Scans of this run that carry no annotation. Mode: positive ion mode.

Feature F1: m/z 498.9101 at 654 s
mass/charge	abundance
226.9511	999
158.9637	616
90.9755	236
123.0415	145
295.1527	141
237.1067	139
195.0985	137
497.2357	128
193.0826	120
362.9277	101
181.0850	96
163.0718	89
253.1047	81
293.1276	76
83.0599	75
279.1164	73
179.0650	72
211.0942	71
223.0925	70
295.1115	68
252.8791	66
121.0624	65

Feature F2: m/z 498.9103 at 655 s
mass/charge	abundance
226.9500	999
158.9632	383
90.9758	137
237.1116	113
123.0414	97
137.0561	86
497.2507	85
294.9420	63
253.1012	50
121.0603	48
252.8772	47
222.1189	45
193.0789	40

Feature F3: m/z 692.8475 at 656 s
mass/charge	abundance
226.9509	999
216.9234	543
218.9193	175
200.9514	162
352.8999	152
195.0990	133
158.9623	114
179.0645	103
295.1483	99
284.9135	97
137.0567	83
352.7984	73
421.8932	71
422.8813	70
228.9575	68
211.0911	66
237.1453	66
269.1347	65
334.1691	64
391.1673	63
323.1514	62
493.2318	62

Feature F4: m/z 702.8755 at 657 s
mass/charge	abundance
226.9520	999
362.9276	213
158.9615	175
200.9519	171
430.9081	134
216.9238	133
336.9314	123
179.0670	110
137.0594	96
237.1080	92
700.5713	88
267.1190	87
90.9751	81
227.9558	81
699.5674	62
367.1663	59
343.1729	58
701.3274	58
699.6333	57
451.1954	53
294.9395	52
555.5140	50

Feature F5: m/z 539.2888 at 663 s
mass/charge	abundance
200.9505	999
282.2779	380
123.0408	224
237.1113	146
537.2442	131
251.1256	130
64.9775	127
256.2645	95
181.0785	94
90.9754	87
281.2971	82
339.1379	81
137.0570	75
235.1008	67
219.0980	65
293.1408	65
323.1468	62
158.9622	61
295.1141	53
253.1022	52
193.0844	51
309.1638	51

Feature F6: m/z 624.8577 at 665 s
mass/charge	abundance
622.0272	999
623.0317	192
540.0068	155
226.9514	131
216.9227	68
558.0150	63
158.9625	45
477.9881	44

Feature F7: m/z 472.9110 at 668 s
mass/charge	abundance
200.9515	999
123.0394	169
64.9771	137
197.0788	124
137.0584	105
471.2124	98
90.9755	97
165.0506	89
211.0932	86
209.0933	83
265.1303	73
207.0627	72
249.1040	69
223.0940	68
177.0907	66
471.3290	65
132.9868	64
239.0906	64
237.1088	63
205.0885	62
104.9955	59
281.1379	59

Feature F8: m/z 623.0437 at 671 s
mass/charge	abundance
540.0067	999
226.9515	613
200.9540	359
477.9869	241
553.4556	212
90.9765	200
216.9217	192
158.9634	189
475.9915	176
558.0187	169
123.0419	165
413.9730	144
218.9204	135
455.9859	127
80.9474	121
293.1394	121
457.9754	112
221.1130	100
393.9710	99
217.0789	88
307.1449	87
415.9797	86

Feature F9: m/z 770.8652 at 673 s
mass/charge	abundance
226.9500	999
362.9226	389
237.1123	106
430.9155	106
200.9518	105
158.9616	99
123.0419	84
767.7310	84
216.9197	79
179.1045	70
219.1031	68
425.2124	67
197.0747	65
251.1374	62
279.1543	61
209.0774	60
327.1417	60
768.7149	60
279.1153	59
384.8773	58
419.1959	56
336.9338	55

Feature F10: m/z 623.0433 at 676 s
mass/charge	abundance
226.9524	999
216.9211	383
420.8813	264
352.8939	255
200.9505	204
539.9987	133
336.9275	125
218.9141	121
621.3474	121
123.0392	120
237.1113	118
477.9916	112
158.9624	111
178.0933	109
164.0839	85
277.1800	74
537.2776	72
249.1485	70
285.1262	68
231.0608	67
361.2321	66
619.4136	63

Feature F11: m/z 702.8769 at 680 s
mass/charge	abundance
226.9517	999
362.9262	636
430.9099	530
294.9373	227
699.6191	170
700.6231	130
671.3798	113
700.3577	101
457.2398	86
699.5563	86
227.9556	85
699.3618	83
701.3549	83
498.9030	79
123.0406	74
323.1452	70
462.8883	70
259.1293	68
672.3920	68
646.3757	64
132.9865	62
158.9681	62

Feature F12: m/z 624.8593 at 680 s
mass/charge	abundance
622.0295	999
623.0306	139
226.9515	111
540.0062	90
216.9234	56
158.9627	45

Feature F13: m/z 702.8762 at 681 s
mass/charge	abundance
226.9513	999
158.9637	194
200.9502	152
671.3918	132
362.9250	86
227.9552	76
216.9231	73
237.1081	67
90.9750	57
700.6413	55
430.9134	48
699.6266	48
205.0448	43
295.1470	42
497.2852	42
699.3578	41

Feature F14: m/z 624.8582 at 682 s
mass/charge	abundance
622.0292	999
623.0328	122
226.9505	117
540.0012	110
216.9226	47
158.9635	44

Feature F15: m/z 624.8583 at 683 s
mass/charge	abundance
622.0298	999
623.0312	212
540.0023	160
226.9523	132
216.9217	81
158.9630	81
558.0173	63
477.9921	58
200.9504	56
455.9896	55

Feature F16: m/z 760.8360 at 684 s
mass/charge	abundance
226.9504	999
352.8954	290
158.9638	263
216.9236	251
200.9516	185
362.9263	150
420.8844	135
209.0814	118
218.9191	93
197.0801	90
284.9074	86
354.9796	76
354.8918	73
323.1481	70
225.0727	68
179.0696	67
251.1272	67
349.1886	65
294.9355	63
181.0846	62
137.0575	61
407.1930	60

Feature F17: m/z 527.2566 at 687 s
mass/charge	abundance
90.9764	999
123.0414	821
226.9512	739
158.9640	713
525.2925	570
200.9517	426
181.0828	401
184.8887	336
237.1106	318
137.0559	237
252.8738	232
64.9771	226
235.1314	221
179.0687	216
267.1172	207
279.1561	196
251.1249	189
209.0775	185
223.0933	179
193.0833	174
527.2643	173
197.0786	161

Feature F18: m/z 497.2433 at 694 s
mass/charge	abundance
158.9639	999
90.9765	730
226.9510	524
123.0406	252
121.0634	125
124.0481	124
179.0670	119
137.0575	118
83.0593	110
295.1539	110
193.0828	97
253.1040	84
267.1169	82
181.0816	80
209.0763	79
237.1081	75
251.0890	72
280.1263	71
309.1662	66
425.2156	62
227.9717	58
351.1680	58

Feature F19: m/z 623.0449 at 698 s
mass/charge	abundance
226.9511	999
216.9221	354
621.3193	213
420.8837	204
352.8975	180
323.1481	139
540.0092	131
362.9280	125
295.1519	112
621.4581	108
158.9628	101
620.3746	100
621.3862	99
620.3076	97
200.9535	92
284.9008	86
123.0422	85
218.9205	85
261.1129	83
235.1317	79
293.1266	79
619.3937	76

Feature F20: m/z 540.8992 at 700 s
mass/charge	abundance
200.9516	999
158.9645	210
311.2963	200
123.0407	184
295.1503	127
90.9754	124
183.0608	114
253.1395	111
256.2640	110
226.9545	101
223.0910	91
309.1602	91
179.0669	90
64.9776	87
177.0901	86
293.1366	78
539.2659	78
132.9859	77
221.1098	74
281.1383	73
205.0490	71
538.2457	69

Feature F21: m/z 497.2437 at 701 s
mass/charge	abundance
158.9637	999
90.9759	667
226.9507	435
181.0835	197
121.0606	158
123.0419	153
495.2457	150
179.0678	149
223.0937	117
309.1258	94
197.0797	82
239.1256	71
253.1008	70
397.2054	70
251.1297	67
494.2682	67
495.2926	67
137.0564	66
177.0860	65
237.1106	63
319.1893	59
132.9870	57

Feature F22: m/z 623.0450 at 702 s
mass/charge	abundance
540.0068	999
226.9494	731
216.9239	459
158.9626	330
200.9525	309
558.0184	279
393.9722	233
90.9758	232
415.9744	187
477.9881	179
475.9908	165
80.9463	157
352.8962	126
621.3797	121
455.9849	120
413.9705	119
541.0084	109
218.9205	107
295.1476	107
123.0410	104
206.0831	96
190.9193	92

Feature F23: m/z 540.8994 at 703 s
mass/charge	abundance
200.9518	999
336.9261	203
123.0413	167
195.0984	156
539.2837	122
237.1073	96
539.2487	92
181.0797	71
179.0695	64
251.1246	61
205.0442	53
193.0796	52
226.9501	51
163.0750	49
267.1178	49
137.0545	46
235.0894	45
351.1741	45
253.1053	44
312.2972	42
409.2159	41
309.1298	41

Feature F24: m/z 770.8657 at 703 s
mass/charge	abundance
226.9507	999
362.9308	324
430.9114	317
200.9494	171
209.0743	154
158.9628	131
767.7197	96
267.1176	87
237.1099	85
298.9767	80
137.0625	76
467.2136	68
123.0391	67
223.0988	66
396.8773	66
363.9261	64
165.0496	57
221.1161	57
251.1262	52
294.9411	52
195.0935	51
283.1089	51

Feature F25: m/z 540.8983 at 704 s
mass/charge	abundance
200.9517	999
123.0408	160
193.0803	126
311.2942	111
226.9532	109
409.2167	101
181.0847	97
90.9762	93
137.0558	85
211.0911	83
283.2570	79
295.1474	79
158.9635	78
294.1321	75
138.0623	74
64.9794	73
278.1422	70
253.1038	69
195.0979	67
336.9257	66
265.1017	62
277.1421	62

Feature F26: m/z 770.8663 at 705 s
mass/charge	abundance
226.9521	999
362.9266	244
430.9141	181
253.1049	135
200.9494	108
158.9634	99
90.9768	91
498.8982	90
123.0442	88
409.2479	81
298.9715	70
336.9289	69
767.7126	63
177.0864	60
218.9190	56
132.9873	55
231.0607	55
349.2049	55
356.1805	52
465.2445	52
255.1266	46
227.9514	46

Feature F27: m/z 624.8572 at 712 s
mass/charge	abundance
622.0286	999
623.0325	182
226.9512	171
540.0073	148
158.9633	72
216.9209	60

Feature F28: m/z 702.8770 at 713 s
mass/charge	abundance
226.9511	999
362.9240	229
158.9640	144
430.9156	113
90.9760	110
181.0830	82
123.0402	80
294.9381	70
699.5764	65
179.0701	46
218.9222	45
121.0632	45
699.6530	44
137.0561	43
251.1230	43

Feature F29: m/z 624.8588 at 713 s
mass/charge	abundance
622.0289	999
623.0318	223
540.0050	106
226.9494	95
216.9230	81
158.9635	64
200.9500	51

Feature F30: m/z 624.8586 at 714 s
mass/charge	abundance
622.0287	999
226.9497	193
623.0320	172
540.0065	135
216.9201	98
158.9629	64
558.0202	62
477.9889	53
200.9510	51

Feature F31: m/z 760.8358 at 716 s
mass/charge	abundance
226.9509	999
216.9221	329
352.8974	223
362.9271	176
420.8852	132
90.9785	108
158.9623	106
354.8947	105
200.9512	99
197.0794	82
336.9402	78
181.0835	77
251.1240	74
311.1468	74
698.6665	73
237.1104	64
367.1754	54
253.1043	52
218.9225	52
284.9140	52
268.1249	51
453.2086	50

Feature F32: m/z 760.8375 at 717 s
mass/charge	abundance
226.9504	999
352.9016	355
216.9224	298
420.8846	235
200.9520	230
90.9787	177
158.9632	173
362.9229	171
123.0416	125
218.9200	112
227.9555	95
253.1041	80
209.0761	76
422.8912	70
430.9201	69
221.1113	67
237.1107	67
197.0736	58
758.6360	55
757.6639	54
284.9582	53
354.8911	52

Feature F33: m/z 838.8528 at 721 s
mass/charge	abundance
226.9515	999
430.9131	605
362.9252	599
498.9049	235
158.9616	182
294.9357	133
566.8909	113
211.1037	100
197.0744	88
90.9755	82
137.0571	80
499.9014	80
268.9589	67
431.9139	65
259.9313	63
509.2630	59
218.9900	59
420.8897	56
421.2161	52
200.9499	50
216.9314	50
297.0078	50

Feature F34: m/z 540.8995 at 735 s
mass/charge	abundance
200.9518	999
256.2658	188
123.0412	182
64.9777	179
158.9629	149
237.1112	143
309.1261	108
226.9500	100
197.0773	99
295.1518	94
90.9756	87
132.9862	79
247.1263	74
265.1000	69
205.0442	67
351.1801	67
221.0866	63
164.0782	60
235.1315	60
195.0966	58
481.2692	57
367.2043	56

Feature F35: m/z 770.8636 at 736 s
mass/charge	abundance
226.9502	999
362.9278	360
430.9150	283
123.0408	98
200.9528	83
158.9639	68
216.9221	66
294.9399	57
179.0686	55
293.1363	54
227.9527	49
235.1261	44
247.0566	44
90.9745	43
183.0623	43
368.8899	42
228.9451	41
253.1027	41
195.0616	40
311.1380	40

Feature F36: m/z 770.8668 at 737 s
mass/charge	abundance
226.9509	999
362.9249	460
430.9136	268
158.9630	214
295.1148	92
195.1032	89
197.0743	81
363.9250	71
90.9733	65
326.8954	63
216.9211	61
181.0818	59
767.7448	59
227.9535	58
409.1754	55
437.1794	54
323.1426	53
345.1659	52
124.0481	50
223.0879	48
336.9274	48
767.6472	48

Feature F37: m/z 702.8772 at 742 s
mass/charge	abundance
226.9516	999
158.9642	130
362.9277	105
430.9135	86
90.9766	80
699.6253	56
216.9230	41

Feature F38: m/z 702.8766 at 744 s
mass/charge	abundance
226.9512	999
362.9255	176
158.9627	170
430.9100	111
90.9764	89
200.9511	83
294.9362	74
227.9498	57
237.1064	49
307.1559	47
700.6271	47
123.0404	45

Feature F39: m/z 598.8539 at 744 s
mass/charge	abundance
226.9501	999
200.9510	465
597.3228	217
326.8987	175
597.2847	160
336.9283	158
293.1400	147
394.8813	126
237.1114	121
362.9238	116
295.1527	107
158.9632	99
137.0559	87
90.9761	85
294.9362	80
396.8999	80
465.2190	75
531.2690	75
251.1241	74
181.0835	61
221.1153	61
244.9593	61

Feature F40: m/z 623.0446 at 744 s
mass/charge	abundance
540.0034	999
226.9518	521
216.9216	422
558.0280	373
158.9627	356
200.9535	233
123.0409	218
90.9749	188
475.9930	188
393.9737	159
620.4083	154
218.9194	151
455.9832	141
413.9852	140
193.0854	124
477.9908	123
80.9465	117
457.9950	115
267.1161	110
307.1526	107
209.0786	106
177.0882	95

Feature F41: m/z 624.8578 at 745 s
mass/charge	abundance
622.0289	999
623.0308	203
226.9498	196
540.0029	100
216.9211	77
558.0211	43
158.9633	42

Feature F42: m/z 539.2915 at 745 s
mass/charge	abundance
200.9510	999
123.0404	209
177.0873	119
537.2529	103
64.9777	96
223.0953	94
279.1207	94
209.0782	89
295.1546	87
311.2953	86
351.1755	81
121.0622	79
221.1165	79
237.1104	77
249.1047	73
351.2180	72
407.2112	67
83.0611	63
193.0816	63
181.0868	62
226.9514	62
235.1264	62

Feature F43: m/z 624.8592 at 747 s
mass/charge	abundance
622.0293	999
623.0338	170
226.9507	146
540.0060	116
158.9621	92
216.9226	71
90.9764	52
558.0168	46

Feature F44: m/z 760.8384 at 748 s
mass/charge	abundance
226.9520	999
420.8841	448
216.9231	384
362.9246	335
430.9167	208
352.8971	201
200.9517	163
336.9254	158
195.1013	143
354.8923	138
422.8725	116
422.8992	112
158.9657	108
218.9254	99
237.1104	94
123.0424	93
699.6735	87
293.1410	80
251.1196	74
385.1783	73
294.9427	70
223.0929	70

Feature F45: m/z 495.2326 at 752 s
mass/charge	abundance
158.9637	999
90.9757	545
226.9494	358
123.0401	266
493.2320	149
179.0673	101
283.1157	92
165.0835	87
137.0565	85
184.8906	73
318.7855	68
209.0821	65
193.0812	63
263.1567	61
153.0533	60
336.8006	58
235.0935	57
237.1073	57
309.1622	57
352.3730	57
291.1610	55
251.0979	54

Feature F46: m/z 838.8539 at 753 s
mass/charge	abundance
226.9510	999
362.9257	832
430.9131	765
498.9017	224
294.9374	122
566.8818	109
158.9621	60
240.9703	59
404.9081	59
90.9764	58
429.1923	57
200.9506	55
279.1208	54
227.9555	53
107.9667	52
298.9712	51
228.9581	49
363.9242	49
431.9174	49
295.1506	47
195.1017	46
336.9220	46

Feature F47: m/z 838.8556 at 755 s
mass/charge	abundance
430.9126	999
362.9254	906
226.9513	745
566.8888	279
294.9393	205
498.9005	179
197.0780	110
158.9661	100
90.9771	88
431.9163	88
137.0566	81
193.0810	77
412.8465	71
298.9742	67
351.1418	59
420.8840	57
404.9116	52
329.1537	50
227.9567	49
367.1734	47
225.0732	46

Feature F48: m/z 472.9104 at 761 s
mass/charge	abundance
200.9520	999
123.0414	170
181.0835	151
158.9643	144
336.9223	128
209.0789	119
64.9773	110
132.9871	90
137.0557	89
471.2129	86
471.3393	82
471.3076	76
226.9508	71
413.3402	67
201.9541	65
83.0589	62
195.0983	62
417.2912	61
197.0799	60
267.1139	58
311.1483	58
251.1817	57

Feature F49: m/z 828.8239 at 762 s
mass/charge	abundance
226.9499	999
420.8849	314
352.8973	240
556.8552	207
354.8965	195
216.9217	192
362.9251	189
430.9091	106
251.1261	93
711.6624	92
488.8736	90
137.0565	89
197.0789	87
267.1161	86
123.0429	79
177.0855	79
179.0693	76
237.1116	76
422.8881	74
631.3096	69
826.7775	65
221.1133	64

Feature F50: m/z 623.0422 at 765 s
mass/charge	abundance
226.9533	999
540.0067	807
216.9232	651
158.9638	444
477.9930	316
475.9910	242
123.0408	233
558.0127	227
200.9507	202
237.1111	169
90.9754	168
251.1235	166
415.9759	147
195.0987	145
80.9472	141
455.9878	141
218.9213	123
294.9415	114
295.1505	111
621.4193	110
621.2888	105
193.0807	96

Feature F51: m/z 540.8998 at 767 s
mass/charge	abundance
200.9509	999
132.9881	168
163.0744	146
237.1092	136
311.2930	125
226.9516	115
251.1233	112
209.0818	106
197.0771	102
137.0550	101
123.0435	97
90.9756	93
256.2633	87
295.1452	85
181.0840	81
193.0825	78
195.0626	77
191.0669	63
293.1353	63
284.2988	62
195.1047	61
539.3069	60

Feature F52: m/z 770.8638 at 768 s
mass/charge	abundance
226.9514	999
362.9264	337
430.9130	319
294.9368	121
158.9634	97
216.9220	59
253.1035	57
227.9578	53
498.9026	47
211.0917	42
393.1855	41
123.0431	40

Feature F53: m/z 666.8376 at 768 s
mass/charge	abundance
226.9501	999
326.8978	165
137.0574	145
362.9251	145
664.4533	142
253.1059	140
123.0412	135
327.1362	132
200.9517	129
336.9301	118
181.0822	102
430.9164	92
665.3199	86
351.1771	78
394.8821	75
462.8674	74
132.9905	71
158.9629	71
461.1060	69
367.1815	67
663.3397	67
237.1051	66

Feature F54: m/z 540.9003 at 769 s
mass/charge	abundance
200.9513	999
123.0416	203
64.9777	103
237.1081	96
256.2639	87
226.9535	85
132.9855	79
253.1033	76
90.9772	70
223.0916	69
253.1434	62
181.0802	51
195.0972	50
539.2818	46
407.1613	45
158.9658	44
293.1355	43
139.0724	43
83.0583	42
103.0151	41

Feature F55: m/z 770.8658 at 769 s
mass/charge	abundance
226.9515	999
362.9271	338
158.9624	169
430.9119	112
336.9269	83
294.9377	82
123.0413	64
200.9509	61
253.1071	58
363.9312	50
90.9750	50
263.1252	47
197.0774	42
228.9541	41
566.8895	41

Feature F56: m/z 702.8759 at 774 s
mass/charge	abundance
226.9509	999
158.9633	150
362.9258	144
90.9756	77
294.9368	74
430.9156	74

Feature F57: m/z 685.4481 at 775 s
mass/charge	abundance
226.9507	999
216.9220	725
123.0418	624
218.9195	417
200.9532	281
284.9052	259
371.1632	254
197.0746	227
175.0366	224
239.0867	219
158.9638	207
90.9777	185
282.9797	180
211.0900	178
173.0153	175
138.0631	173
333.1746	173
179.0715	170
420.9210	168
153.0499	165
278.1501	165
271.0955	163

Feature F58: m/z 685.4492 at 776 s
mass/charge	abundance
226.9496	999
216.9237	780
683.6228	461
123.0420	412
200.9510	371
269.1299	246
124.0429	224
158.9615	202
253.1038	197
253.1423	194
195.0976	191
267.1122	191
415.0840	191
343.0452	186
153.0582	183
340.1503	183
137.0644	177
410.8626	177
683.3350	177
209.9192	175
197.0805	172
218.9197	172

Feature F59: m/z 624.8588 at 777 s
mass/charge	abundance
622.0303	999
623.0314	209
226.9532	141
540.0049	119
216.9190	56
158.9637	50

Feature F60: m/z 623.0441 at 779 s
mass/charge	abundance
226.9515	999
216.9242	331
352.8960	257
294.9387	206
158.9645	182
420.8815	150
362.9245	113
336.9264	94
311.1428	80
621.2861	80
217.9418	69
227.9517	69
410.2489	68
621.3300	68
122.0338	63
218.9195	63
267.1185	62
307.1480	62
197.0757	58
253.1060	58
200.9518	57
137.0552	56

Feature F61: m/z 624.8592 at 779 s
mass/charge	abundance
622.0287	999
623.0320	190
226.9499	108
540.0030	89
216.9224	78
158.9645	69
558.0180	50
200.9523	43

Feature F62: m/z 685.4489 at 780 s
mass/charge	abundance
226.9519	999
158.9634	813
216.9209	549
200.9497	476
218.9210	473
90.9768	345
342.8661	337
123.0403	327
309.1322	248
683.6261	238
683.3382	235
137.0594	220
295.1246	215
233.1142	209
165.0534	201
181.0813	199
280.9024	186
153.0511	175
233.1467	173
309.1665	173
411.2002	173
255.0842	170

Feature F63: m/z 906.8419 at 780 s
mass/charge	abundance
226.9499	999
430.9142	652
362.9248	457
498.9076	194
158.9639	184
566.8820	170
294.9318	127
336.9264	104
634.8756	85
702.8693	77
574.9070	73
209.0813	72
431.9172	71
770.8579	62
558.5254	60
298.1112	59
363.9281	59
404.9153	58
269.1333	54
425.2511	54
351.1824	53
352.9231	53

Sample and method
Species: Homo sapiens
Acquired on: maXis
This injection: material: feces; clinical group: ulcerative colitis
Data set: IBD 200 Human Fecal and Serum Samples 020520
